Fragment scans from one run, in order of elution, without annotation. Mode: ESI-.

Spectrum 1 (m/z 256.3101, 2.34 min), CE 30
256.3156 / 0.01
256.3006 / 0.01
256.2351 / 1.00
256.1849 / 0.01
256.1717 / 0.01

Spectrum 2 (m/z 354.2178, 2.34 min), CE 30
258.2505 / 0.12
256.2352 / 1.00
255.2319 / 0.40

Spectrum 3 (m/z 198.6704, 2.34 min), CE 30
96.0486 / 1.00

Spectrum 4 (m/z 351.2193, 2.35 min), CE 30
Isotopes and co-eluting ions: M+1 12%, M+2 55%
255.2317 / 1.00

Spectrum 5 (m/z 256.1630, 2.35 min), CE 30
256.3141 / 0.01
256.3009 / 0.01
256.2351 / 1.00
256.1723 / 0.01

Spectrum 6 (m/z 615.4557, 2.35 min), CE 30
533.4535 / 0.29
337.2343 / 0.34
255.2317 / 1.00

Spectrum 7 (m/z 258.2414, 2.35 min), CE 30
258.2506 / 1.00
258.1866 / 0.01

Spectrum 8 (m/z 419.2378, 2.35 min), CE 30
337.2341 / 0.64
255.2315 / 1.00
200.1680 / 0.04
141.0152 / 0.23

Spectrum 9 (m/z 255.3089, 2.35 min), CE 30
255.2966 / 0.01
255.2316 / 1.00
255.1473 / 0.01

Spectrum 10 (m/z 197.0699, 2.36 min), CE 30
191.6282 / 0.83
178.8880 / 0.95
91.9333 / 1.00
87.5145 / 0.81

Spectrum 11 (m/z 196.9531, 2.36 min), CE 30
166.6917 / 0.81
106.0344 / 0.88
97.3891 / 0.88
81.6410 / 1.00

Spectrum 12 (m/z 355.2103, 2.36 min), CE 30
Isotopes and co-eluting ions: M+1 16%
257.2376 / 0.12
256.2352 / 0.07
255.2317 / 1.00
98.9702 / 0.95
96.9747 / 0.03
78.9642 / 0.04

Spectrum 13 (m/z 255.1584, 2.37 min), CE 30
255.2978 / 0.01
255.2317 / 1.00

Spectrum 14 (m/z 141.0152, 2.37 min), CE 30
129.7772 / 0.79
94.4855 / 0.72
89.6172 / 1.00
88.7030 / 0.78

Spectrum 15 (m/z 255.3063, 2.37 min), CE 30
255.2949 / 0.01
255.2317 / 1.00
255.1532 / 0.01

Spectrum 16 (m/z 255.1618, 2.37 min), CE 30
255.3159 / 0.01
255.2317 / 1.00
255.1667 / 0.01

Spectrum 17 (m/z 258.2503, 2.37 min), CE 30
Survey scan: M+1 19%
258.2505 / 1.00

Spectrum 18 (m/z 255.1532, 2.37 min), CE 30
255.3138 / 0.01
255.2317 / 1.00
255.1676 / 0.01

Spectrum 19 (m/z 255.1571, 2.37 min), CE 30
255.2969 / 0.01
255.2316 / 1.00
255.1476 / 0.01

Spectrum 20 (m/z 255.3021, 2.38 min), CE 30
255.2935 / 0.01
255.2316 / 1.00
255.1664 / 0.01

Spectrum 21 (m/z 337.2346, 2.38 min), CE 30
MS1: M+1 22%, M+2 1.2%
337.2346 / 0.19
255.2317 / 1.00

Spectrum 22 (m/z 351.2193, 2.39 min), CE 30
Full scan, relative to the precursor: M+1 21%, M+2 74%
255.2317 / 1.00

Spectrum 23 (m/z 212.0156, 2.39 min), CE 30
156.0109 / 0.20
148.1115 / 1.00
146.0958 / 0.47
140.9996 / 0.29
136.0421 / 0.24
134.0264 / 0.06
92.0488 / 0.31

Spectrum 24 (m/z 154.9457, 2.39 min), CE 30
154.9457 / 1.00
77.9676 / 0.01

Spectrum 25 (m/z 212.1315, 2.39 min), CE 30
156.0106 / 0.21
148.1114 / 1.00
146.0957 / 0.46
140.9996 / 0.33
136.0419 / 0.20
134.0263 / 0.06
92.0490 / 0.31

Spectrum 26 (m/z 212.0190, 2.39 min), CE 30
156.0109 / 0.26
148.1115 / 1.00
146.0959 / 0.53
140.9998 / 0.35
136.0419 / 0.24
134.0264 / 0.05
92.0489 / 0.34

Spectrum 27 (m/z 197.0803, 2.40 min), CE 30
154.9460 / 1.00

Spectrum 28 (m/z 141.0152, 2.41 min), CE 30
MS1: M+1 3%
138.4030 / 1.00
114.2922 / 1.00
89.4237 / 0.99

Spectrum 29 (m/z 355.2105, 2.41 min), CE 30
272.9221 / 0.07
255.2319 / 1.00
200.1629 / 0.13
114.0336 / 0.07
98.9702 / 0.94

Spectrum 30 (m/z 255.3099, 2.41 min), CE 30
255.3139 / 0.01
255.2317 / 1.00
255.1679 / 0.01

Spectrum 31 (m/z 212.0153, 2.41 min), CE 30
156.0110 / 0.21
148.1114 / 1.00
146.0958 / 0.50
140.9998 / 0.34
136.0422 / 0.23
92.0488 / 0.33

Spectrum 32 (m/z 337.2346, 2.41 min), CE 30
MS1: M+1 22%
337.2348 / 0.18
255.2317 / 1.00
254.9049 / 0.12

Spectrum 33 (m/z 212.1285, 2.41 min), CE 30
156.0109 / 0.21
148.1115 / 1.00
146.0957 / 0.47
140.9999 / 0.30
136.0420 / 0.26
134.0264 / 0.05
92.0489 / 0.33

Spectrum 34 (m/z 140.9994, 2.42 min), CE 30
122.2944 / 0.82
112.7012 / 0.94
76.9573 / 1.00
71.7391 / 0.98

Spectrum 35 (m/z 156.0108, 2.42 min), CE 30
156.0108 / 1.00
92.0489 / 0.47
79.9795 / 0.04
78.9716 / 0.02

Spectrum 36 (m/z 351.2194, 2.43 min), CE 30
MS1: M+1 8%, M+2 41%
255.2319 / 1.00
255.2028 / 0.05
222.6047 / 0.03
199.4862 / 0.05
115.2136 / 0.03
108.1768 / 0.03

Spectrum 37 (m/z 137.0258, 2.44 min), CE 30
94.9789 / 1.00
76.9684 / 0.12

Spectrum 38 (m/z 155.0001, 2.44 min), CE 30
109.0923 / 0.52
72.9914 / 1.00

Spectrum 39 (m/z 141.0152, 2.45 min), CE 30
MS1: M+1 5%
141.0185 / 1.00
111.5702 / 0.76
83.7918 / 0.71

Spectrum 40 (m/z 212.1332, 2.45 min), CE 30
156.0108 / 0.23
148.1115 / 1.00
146.0959 / 0.50
140.9998 / 0.33
136.0420 / 0.24
134.0262 / 0.06
92.0490 / 0.34

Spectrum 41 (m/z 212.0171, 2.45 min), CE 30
156.0106 / 0.21
148.1115 / 1.00
146.0958 / 0.52
140.9998 / 0.32
136.0419 / 0.21
92.0488 / 0.30

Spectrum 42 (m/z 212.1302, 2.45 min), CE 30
156.0107 / 0.21
148.1115 / 1.00
146.0958 / 0.49
140.9999 / 0.35
136.0421 / 0.26
134.0264 / 0.06
92.0489 / 0.34

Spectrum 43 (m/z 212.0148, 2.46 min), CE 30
156.0108 / 0.22
148.1115 / 1.00
146.0959 / 0.50
140.9998 / 0.36
136.0420 / 0.23
134.0263 / 0.06
92.0490 / 0.32

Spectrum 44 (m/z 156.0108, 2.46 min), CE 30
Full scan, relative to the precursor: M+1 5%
156.0108 / 1.00
92.0489 / 0.46
79.9796 / 0.02
78.9717 / 0.02

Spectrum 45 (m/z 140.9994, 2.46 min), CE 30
114.3310 / 0.99
108.2459 / 1.00
93.6959 / 1.00
74.2157 / 0.92
70.6556 / 0.95

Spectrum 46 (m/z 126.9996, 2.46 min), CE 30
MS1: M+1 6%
123.1366 / 0.92
89.7121 / 1.00

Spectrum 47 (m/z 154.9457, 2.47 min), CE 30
154.9457 / 1.00
72.9914 / 0.02

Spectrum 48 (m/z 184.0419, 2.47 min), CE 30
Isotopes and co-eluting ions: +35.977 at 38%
184.0420 / 1.00
166.0310 / 0.09
94.9790 / 0.02
76.9684 / 0.04

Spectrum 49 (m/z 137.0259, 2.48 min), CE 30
112.7294 / 0.11
107.7636 / 0.11
103.4216 / 0.11
94.9791 / 1.00
89.1434 / 0.11
76.9683 / 0.19

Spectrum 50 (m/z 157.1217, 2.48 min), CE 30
157.1219 / 1.00
126.8919 / 0.04
113.9246 / 0.44
108.9881 / 0.03
98.9701 / 0.14
98.9376 / 0.08
96.9745 / 0.08
93.0522 / 0.06

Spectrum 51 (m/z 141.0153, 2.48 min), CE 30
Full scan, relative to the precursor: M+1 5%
141.0180 / 1.00
119.4584 / 0.51
100.2309 / 0.50
100.1460 / 0.46
86.0229 / 0.53

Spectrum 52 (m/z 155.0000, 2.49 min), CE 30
72.9915 / 1.00

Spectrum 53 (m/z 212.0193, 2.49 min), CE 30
156.0108 / 0.20
148.1115 / 1.00
146.0959 / 0.49
140.9999 / 0.32
136.0420 / 0.24
134.0265 / 0.06
92.0489 / 0.29

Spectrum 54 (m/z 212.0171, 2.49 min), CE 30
212.0134 / 0.07
156.0108 / 0.22
148.1114 / 1.00
146.0959 / 0.44
140.9998 / 0.31
136.0419 / 0.23
134.0263 / 0.06
92.0489 / 0.29

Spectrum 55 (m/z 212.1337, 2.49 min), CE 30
156.0105 / 0.21
148.1115 / 1.00
146.0957 / 0.50
141.0000 / 0.31
136.0420 / 0.25
134.0266 / 0.06
92.0490 / 0.35

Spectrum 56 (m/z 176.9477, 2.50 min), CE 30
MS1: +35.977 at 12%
176.9478 / 0.16
158.9369 / 0.10
156.9414 / 1.00
94.9790 / 0.13

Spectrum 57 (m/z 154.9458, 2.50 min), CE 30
154.9457 / 1.00
110.8693 / 0.01
101.9733 / 0.01
72.9916 / 0.01

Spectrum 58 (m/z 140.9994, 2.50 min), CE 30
119.5590 / 0.94
72.6754 / 1.00

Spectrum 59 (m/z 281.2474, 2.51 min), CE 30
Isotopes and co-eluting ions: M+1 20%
281.2473 / 1.00
70.3098 / 0.01

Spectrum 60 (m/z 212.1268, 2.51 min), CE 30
212.1230 / 0.11
156.0107 / 0.24
148.1115 / 1.00
146.0958 / 0.47
140.9998 / 0.33
136.0421 / 0.20
134.0265 / 0.05
92.0488 / 0.30

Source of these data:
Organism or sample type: Homo sapiens
MS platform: Thermo Q Exactive Plus Orbitrap
Method: CSH, negative mode
Material: jejunum lumen supernatant
Time: time point 3
Run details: factor: Time point 3
Dataset: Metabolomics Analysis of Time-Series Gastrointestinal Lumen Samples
